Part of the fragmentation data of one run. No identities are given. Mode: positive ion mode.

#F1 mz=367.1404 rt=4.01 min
91.049 7.0
95.090 8.1
99.040 7.7
112.087 8.1
119.062 7.3
140.070 7.4
142.997 7.9
195.090 6.9
195.133 9.5
196.095 7.8
197.067 7.4
208.058 7.3
211.087 100.0
212.088 21.3
237.091 15.2
270.107 7.0
274.032 7.4
276.107 7.7
291.105 6.7
293.113 9.0
302.222 8.8
367.141 28.9

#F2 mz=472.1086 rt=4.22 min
119.088 13.5
120.079 10.0
129.106 10.7
133.105 12.4
175.112 11.8
191.105 12.2
195.044 9.5
200.177 10.7
215.142 10.9
222.932 9.5
229.061 10.4
244.902 13.8
247.050 100.0
262.066 9.1
284.181 9.1
305.170 10.4
335.015 12.4
442.431 10.7
445.208 9.6
452.185 9.5
452.248 10.0
459.263 10.4

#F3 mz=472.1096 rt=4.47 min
120.084 7.9
132.107 6.5
134.033 9.0
142.942 9.0
166.107 6.6
176.928 8.8
185.139 7.6
204.043 6.5
225.993 6.9
247.048 100.0
248.050 24.9
251.134 6.7
251.194 6.5
293.126 6.7
296.060 10.1
307.030 6.7
310.180 6.4
335.218 6.8
353.054 6.6
366.122 7.1
456.238 7.1
468.329 8.3

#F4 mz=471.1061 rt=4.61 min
110.070 4.1
244.172 9.9
245.175 12.8
247.047 100.0
248.051 19.2
249.105 4.8

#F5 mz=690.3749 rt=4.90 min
88.975 9.8
120.085 12.3
131.076 8.8
179.061 10.5
197.095 10.8
207.055 36.1
208.056 13.1
225.066 100.0
225.119 12.6
226.070 21.8
227.069 10.8
240.094 8.5
253.050 8.8
269.033 14.8
283.169 9.5
338.268 10.1
412.286 15.7
429.667 8.9
465.177 10.7
527.548 9.3
532.986 10.2
621.145 9.2

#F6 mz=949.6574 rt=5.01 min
112.047 11.3
152.059 11.7
319.069 15.2
353.268 11.5
412.278 11.1
420.450 12.0
430.291 16.2
431.297 14.5
448.306 32.5
466.313 100.0
467.315 17.5
483.343 30.8
484.387 11.5
488.298 49.1
489.312 11.5
590.340 11.3
609.081 11.5
655.306 13.9
719.824 11.7
772.542 14.7
795.457 12.4
931.630 11.3

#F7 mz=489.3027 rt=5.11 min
129.102 10.6
132.068 8.5
159.072 8.5
197.071 10.8
244.170 59.6
245.175 38.8
247.174 9.2
262.073 11.6
270.123 9.1
271.049 9.5
278.171 10.0
331.173 9.2
412.286 11.9
413.265 24.3
414.271 11.9
436.339 9.4
452.290 13.1
470.290 54.8
471.287 27.4
471.342 9.9
487.344 10.3
489.302 100.0

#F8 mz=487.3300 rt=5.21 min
141.968 4.9
231.018 4.1
242.155 15.3
243.159 4.2
244.169 100.0
245.174 17.7
258.151 5.7
260.180 4.1
266.171 4.2
292.157 5.4
327.979 4.1
411.861 4.3

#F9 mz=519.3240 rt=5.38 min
145.073 12.8
163.073 12.3
167.016 10.3
168.102 10.1
201.044 14.8
233.120 15.0
235.149 11.5
244.162 10.3
251.156 15.8
260.164 100.0
261.166 23.5
262.067 11.3
262.185 12.5
265.171 11.3
274.190 10.9
275.073 11.9
275.274 10.1
299.137 10.7
301.114 13.0
362.258 13.0
432.263 11.3
453.230 10.9

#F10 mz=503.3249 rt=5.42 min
242.152 13.7
243.151 5.6
244.170 100.0
245.171 11.3
246.176 5.0
258.182 9.2
260.164 37.0
261.168 11.0
262.071 8.2

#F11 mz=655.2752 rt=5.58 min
136.073 11.2
224.014 12.3
229.091 10.8
238.142 9.9
240.086 9.7
244.164 19.5
312.155 9.7
319.226 10.5
321.285 11.8
341.012 10.1
342.979 13.2
361.203 9.7
365.154 10.5
385.146 13.0
401.076 10.1
411.119 10.1
427.186 10.7
434.062 14.2
437.182 13.2
461.861 10.7
462.733 9.7
655.278 100.0

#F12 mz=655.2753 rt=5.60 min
130.072 9.4
135.117 10.5
147.074 9.9
170.134 9.0
183.095 8.6
209.054 8.9
247.124 8.4
298.185 8.9
315.101 10.0
345.199 9.0
351.256 8.9
395.977 8.4
438.118 11.5
438.197 8.4
440.776 13.2
475.056 8.4
518.334 9.5
533.248 9.7
564.135 9.9
579.431 10.3
620.739 8.6
655.276 100.0

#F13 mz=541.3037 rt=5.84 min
161.079 13.3
166.062 14.1
201.230 16.7
221.116 13.7
256.164 18.7
260.164 43.9
268.171 27.2
270.186 75.9
271.187 23.0
272.201 72.2
272.258 13.5
275.046 12.4
275.214 13.3
279.161 17.8
282.146 100.0
283.150 49.1
284.164 30.4
284.198 76.7
285.172 17.6
285.201 18.0
286.183 66.8
301.058 13.3

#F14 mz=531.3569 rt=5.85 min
258.184 17.7
259.192 4.3
260.165 12.0
270.185 73.1
271.185 15.9
272.201 100.0
273.204 27.4
274.181 9.7
275.183 4.1

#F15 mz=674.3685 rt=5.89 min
118.084 10.6
144.129 11.3
148.067 8.8
184.199 10.0
223.092 10.0
245.122 12.0
258.184 19.9
259.183 8.6
260.164 100.0
261.173 14.3
264.272 9.9
274.203 9.2
335.172 9.3
337.209 9.3
342.218 8.6
359.213 10.2
366.207 10.2
417.096 8.8
419.081 10.9
419.183 9.0
437.197 11.4
474.147 10.7

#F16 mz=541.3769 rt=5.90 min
120.064 6.8
182.909 6.5
184.074 6.6
240.096 10.6
241.090 6.2
260.163 14.0
268.169 30.0
268.207 8.0
269.174 16.7
270.185 55.5
271.188 20.0
272.201 100.0
273.202 14.7
274.187 9.3
281.172 8.5
284.205 16.0
286.178 17.9
288.199 6.5
304.283 7.6
331.184 6.4
338.245 6.1
355.239 7.6

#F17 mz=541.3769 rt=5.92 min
153.025 6.5
185.085 6.4
194.079 6.1
240.091 9.5
247.121 6.3
268.169 34.9
269.172 7.6
269.872 6.3
270.186 85.1
270.222 8.2
271.186 16.7
272.201 100.0
273.068 6.7
273.205 34.8
274.181 15.5
282.150 11.8
284.167 7.1
284.199 6.4
286.177 10.2
297.897 6.1
304.286 9.8
315.161 7.2

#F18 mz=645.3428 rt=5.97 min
126.093 9.8
129.111 12.0
145.050 14.9
147.074 10.7
162.075 16.8
190.150 10.3
202.046 10.6
226.173 10.1
247.057 10.4
263.077 13.5
271.003 9.5
271.190 9.3
273.203 10.1
311.259 100.0
312.271 18.8
312.299 9.3
333.159 9.3
353.226 11.2
359.208 10.3
391.229 12.0
429.725 10.3
645.347 15.1

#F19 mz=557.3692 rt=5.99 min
124.090 16.7
128.987 12.8
143.964 15.4
193.208 13.0
226.070 18.5
241.193 13.0
264.113 13.7
270.188 45.4
272.197 82.6
273.203 13.4
274.210 13.2
274.878 13.4
284.202 39.0
285.206 16.5
286.180 100.0
287.157 14.5
288.194 33.0
289.071 13.7
290.278 18.1
293.226 13.9
294.186 15.0
357.168 15.6

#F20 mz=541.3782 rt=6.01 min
159.068 4.9
184.072 5.1
268.169 26.4
269.172 6.6
270.185 100.0
271.187 27.6
272.201 80.9
273.204 18.9
284.199 8.9
285.204 4.0
286.186 8.5
304.284 15.2

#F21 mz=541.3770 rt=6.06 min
268.169 15.2
269.172 4.2
270.185 93.9
271.188 24.8
272.201 100.0
273.204 20.9
304.282 4.6

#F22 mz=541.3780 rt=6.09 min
268.172 4.7
270.185 79.2
271.187 29.5
272.200 100.0
273.205 19.6

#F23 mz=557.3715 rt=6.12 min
127.014 5.3
211.131 8.1
218.752 5.7
225.122 5.7
269.957 5.3
270.183 69.6
271.187 26.9
272.201 70.6
273.204 26.1
282.347 6.3
283.276 5.2
284.202 38.8
285.204 19.6
286.179 100.0
287.183 14.8
288.195 33.3
289.203 10.5
317.192 5.3
347.126 5.1
374.197 5.2
430.722 5.5
437.193 5.5

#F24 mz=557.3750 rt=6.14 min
113.841 7.6
140.068 7.0
179.000 8.2
198.101 8.4
220.081 7.6
260.165 10.2
261.164 7.1
270.185 60.1
271.186 13.0
272.201 100.0
272.885 9.9
273.205 21.6
274.203 8.5
278.864 7.3
284.202 51.3
285.205 18.4
286.180 45.9
287.188 15.1
288.196 64.0
292.172 7.3
298.210 7.4
299.308 13.4

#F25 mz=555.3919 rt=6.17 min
120.090 9.3
122.023 7.6
140.067 8.0
211.085 9.6
215.127 7.6
242.057 8.1
270.185 58.8
271.186 21.0
272.200 48.4
272.241 14.3
272.317 15.8
273.204 12.4
284.201 100.0
285.204 38.3
286.181 9.9
288.198 27.5
333.195 8.6
357.130 7.7
415.208 9.1
437.195 14.9
449.260 8.1
463.156 8.5

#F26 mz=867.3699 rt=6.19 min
185.131 4.2
311.262 13.5
312.255 7.0
342.239 4.4
437.181 5.9
452.274 7.1
453.168 100.0
454.170 19.0
455.171 17.9
456.169 6.8
456.697 4.0
639.043 4.4

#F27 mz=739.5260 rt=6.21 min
115.087 11.3
118.090 12.0
140.067 12.3
209.120 10.7
225.134 12.2
247.053 12.0
258.851 13.1
267.080 11.1
274.951 10.3
306.291 16.0
308.301 19.6
309.300 11.4
323.309 12.7
324.303 10.3
325.323 100.0
326.326 40.3
375.197 11.4
383.284 12.0
437.195 32.1
447.244 11.6
496.245 11.6
713.300 10.3

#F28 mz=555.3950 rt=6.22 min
270.186 42.3
271.189 17.7
272.201 36.8
273.202 10.4
284.201 100.0
285.205 23.4
288.195 12.5

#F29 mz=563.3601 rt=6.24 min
126.062 14.8
185.078 10.7
204.131 10.9
209.074 10.9
228.058 11.1
238.115 11.6
270.188 42.9
272.201 54.0
273.207 33.1
274.205 15.9
284.203 23.8
288.193 44.9
289.201 13.3
292.168 44.6
293.169 17.0
294.181 100.0
295.185 22.9
296.199 24.0
296.251 15.9
298.216 25.0
312.192 15.5
317.212 12.0

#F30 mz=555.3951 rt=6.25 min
270.187 18.5
271.192 4.7
272.201 61.6
273.204 7.4
284.202 100.0
285.204 17.9
286.214 4.2
288.196 13.3

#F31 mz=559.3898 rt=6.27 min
106.089 5.6
112.047 5.1
200.104 5.0
203.008 5.5
270.114 5.9
270.185 12.0
271.186 10.1
272.201 100.0
273.205 23.8
274.179 7.7
274.210 13.0
284.201 8.8
285.204 7.2
286.222 5.3
287.157 4.9
288.196 72.7
289.199 10.7
298.216 7.2
317.141 4.9
357.138 5.2
437.220 6.1
507.776 6.2

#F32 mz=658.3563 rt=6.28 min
101.064 6.4
115.106 6.9
118.938 8.1
137.130 11.3
162.076 51.8
163.149 6.2
200.180 6.5
247.058 7.4
247.094 7.3
258.119 7.1
264.213 7.1
272.205 11.5
299.165 7.2
302.824 7.1
318.292 7.6
325.063 6.4
325.274 100.0
326.280 33.1
337.173 6.4
373.156 6.4
405.236 8.2
616.164 8.3

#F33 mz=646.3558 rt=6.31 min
105.033 10.7
110.979 9.7
162.075 33.4
195.016 10.4
218.153 9.9
237.131 9.6
273.115 11.5
282.277 9.7
289.201 12.3
305.094 12.5
308.936 9.9
313.274 100.0
313.354 10.4
314.276 15.4
325.319 16.0
326.336 9.7
349.255 11.5
353.231 18.3
375.217 12.0
381.271 10.4
449.276 10.2
499.307 14.4

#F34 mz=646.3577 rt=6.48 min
83.081 4.7
84.041 5.5
144.065 9.1
150.179 6.5
155.011 7.4
162.075 49.0
163.081 9.0
173.022 10.5
239.240 8.6
247.058 8.3
252.715 4.8
298.217 4.9
313.273 100.0
314.276 23.0
315.279 9.8
339.198 4.7
349.196 4.5
367.189 5.1
368.841 4.6
393.244 7.4
447.173 4.8
449.266 6.7

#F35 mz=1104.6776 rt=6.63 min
313.274 77.5
314.278 11.5
436.282 8.9
437.287 6.8
454.293 100.0
455.294 26.8
456.292 4.6

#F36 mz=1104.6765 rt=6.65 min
282.278 5.4
313.272 56.4
314.275 16.0
436.286 15.6
454.292 100.0
455.296 24.8
456.293 5.7
457.308 4.5

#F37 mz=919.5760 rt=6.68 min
216.061 8.9
224.910 9.9
313.275 47.9
314.278 9.8
325.274 32.4
325.307 7.7
351.152 8.3
395.250 8.6
436.284 20.9
437.278 13.5
448.283 21.9
451.956 9.2
454.293 100.0
455.295 16.6
466.294 57.0
467.306 25.8
468.291 10.2
487.239 8.0
502.281 7.9
673.363 9.8
694.619 8.3
767.913 8.8

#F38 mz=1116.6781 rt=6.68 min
294.282 7.2
295.285 9.2
325.275 23.3
326.279 9.1
345.166 7.2
408.343 8.7
448.284 20.3
450.301 12.0
465.251 8.1
466.048 8.2
466.292 100.0
467.300 28.9
467.358 8.4
488.258 7.8
519.330 7.0
660.364 7.7
673.379 16.9
673.418 7.8
693.342 7.7
699.937 8.4
803.280 7.0
981.111 7.2

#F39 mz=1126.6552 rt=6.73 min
164.008 6.4
331.248 5.6
331.288 6.9
339.285 28.4
339.344 6.6
340.298 5.7
342.103 5.1
433.232 7.1
454.281 7.8
454.321 6.1
476.273 100.0
477.276 28.1
478.279 14.0
480.308 9.8
481.311 5.7
498.296 5.2
540.113 5.2
623.480 6.7
673.377 38.1
674.381 26.1
675.365 7.2
783.580 6.5

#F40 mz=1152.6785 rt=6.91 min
147.061 4.9
184.075 4.3
189.145 4.9
257.098 4.8
293.123 5.0
325.270 7.2
359.290 8.2
459.249 5.5
460.250 4.9
462.301 4.3
480.307 7.2
502.291 100.0
502.372 5.2
503.293 38.5
504.297 4.1
504.358 11.1
505.311 4.8
506.330 4.4
577.500 4.4
673.379 47.6
673.453 4.2
674.378 28.1

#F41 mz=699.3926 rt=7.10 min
85.029 10.0
111.046 10.5
122.107 11.5
151.152 9.8
163.040 11.9
163.070 9.8
184.074 24.1
219.096 10.4
239.094 9.8
313.692 10.7
315.111 14.6
322.201 10.9
397.137 11.2
404.100 9.8
407.187 12.9
407.281 32.1
419.197 15.5
431.164 11.9
504.279 10.9
553.333 24.8
554.339 13.4
699.396 100.0

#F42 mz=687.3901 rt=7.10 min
129.104 13.3
197.106 14.6
234.147 14.2
274.137 13.1
277.094 13.3
333.111 16.3
336.286 15.5
349.266 13.1
351.212 13.7
377.177 13.3
388.740 14.6
391.249 14.4
391.277 18.5
395.277 22.4
396.278 32.5
428.234 13.1
503.244 17.0
527.311 13.3
541.333 18.5
543.418 13.7
685.372 17.9
687.388 100.0

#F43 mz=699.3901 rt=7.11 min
99.042 10.4
101.092 9.2
113.021 9.2
135.087 9.9
143.126 10.1
184.073 14.1
191.891 10.2
198.157 9.5
275.118 11.9
309.208 9.9
315.106 18.3
316.105 16.8
319.230 9.2
327.349 10.9
405.291 10.6
407.277 25.6
408.283 9.0
427.157 9.7
463.228 10.2
503.245 11.9
553.335 17.2
699.390 100.0

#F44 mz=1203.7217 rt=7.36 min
171.136 5.5
184.081 4.0
189.147 4.7
354.307 5.1
359.280 6.1
385.297 15.2
386.299 9.9
524.373 4.9
525.378 8.6
526.315 19.4
527.317 35.8
528.324 9.5
529.331 4.1
699.280 4.3
699.391 100.0
700.397 27.1
701.391 10.2
702.417 4.1

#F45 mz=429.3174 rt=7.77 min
86.095 17.9
97.101 16.0
111.056 13.2
116.072 12.4
118.086 11.1
132.102 27.5
149.860 16.2
169.101 11.1
183.108 11.9
275.178 13.6
282.310 11.1
283.260 14.1
324.327 18.3
325.336 11.1
328.264 11.1
337.213 12.6
338.342 14.1
354.305 13.4
374.843 11.9
390.195 14.9
410.354 13.6
429.319 100.0

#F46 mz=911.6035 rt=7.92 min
153.151 6.3
161.129 5.5
164.090 5.0
184.076 6.9
189.148 5.2
328.318 6.0
333.239 5.2
369.776 5.7
381.255 5.9
385.330 5.6
483.163 4.9
497.255 5.1
533.584 5.5
553.336 100.0
553.623 5.4
553.904 5.3
554.338 40.9
555.342 11.0
573.247 5.2
589.519 5.6
607.620 5.6
638.396 5.6

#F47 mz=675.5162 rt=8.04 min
75.043 6.8
77.003 7.1
171.133 11.1
176.105 6.6
179.069 6.8
247.093 7.0
304.261 7.1
309.142 6.6
319.228 13.1
321.241 100.0
321.300 6.6
322.242 13.7
347.253 13.3
350.253 8.8
361.272 11.7
376.286 7.9
377.263 43.0
378.268 18.4
379.267 7.8
381.257 10.0
397.224 10.1
537.523 10.3

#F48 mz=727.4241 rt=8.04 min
90.060 11.4
111.048 13.0
184.072 49.8
204.052 13.0
233.044 11.1
239.159 12.4
245.135 11.4
315.103 15.3
333.111 14.8
371.235 11.4
372.273 12.1
376.247 12.6
377.267 44.5
378.199 14.0
379.296 11.8
389.218 11.9
435.307 29.3
531.271 29.0
585.515 11.2
589.524 11.2
633.458 11.8
727.426 100.0

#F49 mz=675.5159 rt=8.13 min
118.081 10.5
176.073 10.1
263.235 10.3
264.270 12.1
283.277 13.8
319.230 12.0
321.239 100.0
322.248 23.8
323.175 13.8
347.241 14.5
348.288 15.9
363.255 11.0
365.272 11.6
367.212 10.5
375.281 10.3
377.269 61.2
378.272 20.9
388.238 38.3
407.267 10.6
457.306 11.3
558.088 10.3
673.219 14.7

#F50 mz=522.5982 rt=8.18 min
121.103 11.0
153.129 7.4
159.010 8.8
165.052 7.7
169.117 7.3
173.082 7.7
227.173 9.6
239.098 9.0
244.933 10.5
254.286 8.1
254.930 7.4
264.269 8.8
305.286 8.1
310.956 7.4
323.188 8.5
364.240 7.3
378.273 8.3
407.661 7.6
411.221 8.3
414.177 8.4
492.657 8.3
522.596 100.0

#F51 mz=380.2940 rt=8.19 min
131.083 12.3
159.070 26.6
160.049 6.6
172.076 45.0
173.080 21.0
184.075 16.6
186.094 22.8
195.122 6.6
198.095 10.1
211.074 9.3
228.137 9.9
229.191 6.9
247.209 6.9
252.270 6.7
281.140 7.2
283.187 6.9
296.196 9.4
310.213 7.7
317.283 9.4
325.243 7.4
378.278 10.6
380.296 100.0

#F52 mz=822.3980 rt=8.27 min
117.057 9.8
118.088 18.8
181.164 10.8
184.077 14.8
204.094 9.5
252.267 9.1
271.226 10.8
317.131 9.6
354.907 9.6
366.158 9.9
421.320 9.5
450.323 9.8
478.286 10.4
504.248 9.5
617.367 10.4
634.586 11.1
715.124 9.9
794.595 11.6
820.395 33.9
820.552 9.8
820.616 9.6
822.396 100.0

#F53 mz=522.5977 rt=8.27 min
96.077 6.9
99.115 9.9
109.098 7.8
111.045 7.7
121.065 8.6
129.095 7.3
149.138 10.2
221.141 7.3
222.085 8.4
223.096 7.7
227.029 7.1
241.109 7.2
255.069 9.1
260.113 8.4
260.172 7.2
345.979 8.3
410.697 13.1
411.116 7.9
411.700 17.4
412.201 7.7
513.450 7.2
522.598 100.0

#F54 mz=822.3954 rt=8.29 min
155.058 7.3
184.071 18.1
185.069 14.6
186.078 12.6
204.091 8.3
257.105 12.8
264.265 9.0
265.108 16.8
352.282 7.3
370.201 8.2
407.272 13.0
409.066 7.8
417.248 8.0
439.109 7.3
449.395 8.5
493.309 8.2
528.691 7.7
529.244 7.6
533.336 7.4
634.586 10.4
820.404 17.1
822.395 100.0

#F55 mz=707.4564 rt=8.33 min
111.046 14.3
129.064 14.0
147.072 10.8
153.054 18.9
153.127 9.9
157.050 12.2
160.986 9.7
163.147 15.8
181.158 52.8
184.074 100.0
185.075 9.9
199.169 47.2
200.171 12.4
209.201 12.0
217.181 10.9
239.090 19.3
257.103 25.5
264.239 10.9
275.113 12.0
293.122 33.7
319.137 13.7
407.273 14.5

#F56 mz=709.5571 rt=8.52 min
136.046 8.8
136.935 8.3
151.114 9.7
159.021 9.2
181.164 14.9
184.073 55.7
186.077 15.7
304.716 8.5
305.254 8.1
332.264 8.4
333.238 8.1
349.246 9.3
349.273 12.3
351.253 70.3
352.255 8.7
353.157 8.5
353.267 96.7
354.271 27.7
357.246 8.7
379.283 100.0
380.287 43.2
440.340 8.1

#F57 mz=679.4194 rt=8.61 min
81.066 1.3
83.085 1.4
149.060 1.2
184.069 3.1
267.121 3.4
268.126 1.8
295.152 1.4
319.268 1.5
321.241 8.1
322.242 2.7
323.187 3.2
324.189 4.1
325.189 1.2
379.245 1.4
379.279 5.6
379.317 1.4
380.285 2.0
434.192 2.0
472.250 1.3
473.243 1.4
528.306 1.6
679.419 100.0

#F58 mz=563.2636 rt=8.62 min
83.088 7.7
97.063 7.8
97.100 10.2
98.985 7.1
107.083 7.2
109.102 6.4
111.117 15.4
163.142 6.6
184.070 9.0
214.994 6.9
245.226 8.5
263.237 8.1
282.324 7.0
288.206 8.2
305.257 6.8
367.269 6.4
491.038 6.4
503.218 6.7
504.248 9.2
517.337 6.4
561.492 6.8
563.265 100.0

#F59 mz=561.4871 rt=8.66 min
57.014 36.8
105.070 56.3
109.100 58.6
119.090 36.2
124.121 35.6
126.066 39.1
135.121 37.4
137.102 35.1
138.087 36.2
149.137 37.9
165.133 43.1
179.101 37.4
179.173 39.1
202.038 35.6
245.227 75.9
265.138 42.5
273.056 61.5
392.311 40.2
418.313 35.6
425.713 36.8
500.346 38.5
504.251 100.0

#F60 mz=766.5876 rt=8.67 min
184.073 11.7
185.075 5.1
409.293 100.0
410.296 35.2
411.300 6.5
627.537 11.3
628.542 4.8

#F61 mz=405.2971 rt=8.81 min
81.078 35.8
93.071 29.8
105.067 26.6
121.066 100.0
133.098 36.2
135.115 32.6
137.096 28.0
150.023 30.3
165.131 26.6
182.083 59.6
184.077 33.9
195.094 28.0
211.089 28.9
221.069 40.4
222.078 41.7
236.094 27.5
264.269 66.1
275.241 28.0
362.954 28.0
403.291 34.4
403.323 26.6
405.297 28.0

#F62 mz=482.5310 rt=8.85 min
95.045 13.6
111.075 14.0
123.084 16.1
130.100 12.1
137.040 12.3
161.107 12.1
162.125 23.4
181.123 14.2
209.109 13.8
226.253 18.4
230.083 14.0
236.130 36.5
254.283 37.0
268.304 14.0
310.198 12.9
325.194 12.3
358.165 13.1
385.061 12.9
446.408 12.7
464.518 15.0
480.548 35.3
482.533 100.0

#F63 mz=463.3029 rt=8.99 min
84.082 16.3
86.096 14.1
88.077 15.0
93.067 14.3
96.889 13.9
103.052 14.6
140.072 15.9
169.044 13.3
199.050 17.8
214.271 17.0
221.117 13.3
242.250 15.9
245.169 14.3
262.236 13.5
263.148 15.4
270.310 13.5
333.191 19.6
351.178 20.4
375.331 14.8
397.403 13.9
461.354 25.0
463.301 100.0

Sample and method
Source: Pseudomonas aeruginosa
Mass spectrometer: maXis
Strain: PACF08
Treatment: no bicarbonate (control)
Project: Bicarbonate and Pseudomonas 3D
Repository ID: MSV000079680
